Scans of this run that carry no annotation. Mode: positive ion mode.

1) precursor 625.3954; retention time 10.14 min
Very strong (over 50%) | 622.032
Strong (15 to 50%) | 623.035
Medium (4 to 15%) | 477.991,540.009,625.397
Weak (up to 4%) | 393.972,455.992,475.996,541.015,558.020

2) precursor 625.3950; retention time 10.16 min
Very strong (over 50%) | 622.032
Strong (15 to 50%) | 623.035
Medium (4 to 15%) | 477.992,540.008,625.395
Weak (up to 4%) | 393.971,413.981,415.977,455.989,475.997,541.011,558.023

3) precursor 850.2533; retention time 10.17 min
Very strong (over 50%) | 355.073
Strong (15 to 50%) | 223.064,281.050,299.062,341.019,356.075,357.071,359.028,371.105,372.107,429.091
Medium (4 to 15%) | 225.044,267.001,282.052,285.011,373.100,430.094,445.121

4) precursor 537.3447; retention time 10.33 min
Very strong (over 50%) | 537.343
Strong (15 to 50%) | 282.283
Medium (4 to 15%) | 90.977
Weak (up to 4%) | 156.989,184.985,281.059,281.300,283.284,299.314,499.282

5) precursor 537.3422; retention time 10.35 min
Very strong (over 50%) | 537.343
Strong (15 to 50%) | 282.282
Medium (4 to 15%) | 216.921,283.285,299.310
Weak (up to 4%) | 80.949,155.067,281.295,318.796,363.789,408.790,465.244,499.277

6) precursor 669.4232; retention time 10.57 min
Very strong (over 50%) | 669.421
Medium (4 to 15%) | 90.976,226.954
Weak (up to 4%) | 206.898,216.925,218.918

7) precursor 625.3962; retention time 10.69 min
Very strong (over 50%) | 622.032
Strong (15 to 50%) | 623.035
Medium (4 to 15%) | 477.992,540.009,558.021,625.398
Weak (up to 4%) | 393.974,415.976,455.991,475.994,541.011

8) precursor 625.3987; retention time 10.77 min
Very strong (over 50%) | 622.032
Strong (15 to 50%) | 623.035,625.395
Medium (4 to 15%) | 477.991,540.010
Weak (up to 4%) | 413.980,455.990,476.001,541.016,558.018

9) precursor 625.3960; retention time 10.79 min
Very strong (over 50%) | 622.032
Strong (15 to 50%) | 540.011,623.034,625.396
Medium (4 to 15%) | 393.974,477.993
Weak (up to 4%) | 351.966,413.979,415.978,455.992,475.998,541.014,558.020

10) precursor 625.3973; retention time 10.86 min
Very strong (over 50%) | 622.032
Strong (15 to 50%) | 623.035,625.398
Medium (4 to 15%) | 477.993,540.009,558.018
Weak (up to 4%) | 415.977,455.991,475.999,541.007

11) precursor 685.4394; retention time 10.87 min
Very strong (over 50%) | 685.440
Weak (up to 4%) | 216.923

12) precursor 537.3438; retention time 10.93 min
Very strong (over 50%) | 537.342
Medium (4 to 15%) | 216.923,282.279
Weak (up to 4%) | 64.978,158.964,280.265,299.309,453.791

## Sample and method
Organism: Homo sapiens
Mass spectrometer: maXis
Preparation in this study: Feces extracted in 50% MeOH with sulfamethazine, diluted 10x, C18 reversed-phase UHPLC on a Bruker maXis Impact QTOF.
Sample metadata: material: feces; clinical group: HIV infection with opioid and methamphetamine addiction; treatment: with buffer; method: C18 RP-UHPLC, Bruker maXis Impact; extract: 50% methanol
Study: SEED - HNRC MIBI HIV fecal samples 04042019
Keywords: CMI, SEED, HIV, fecal, Human
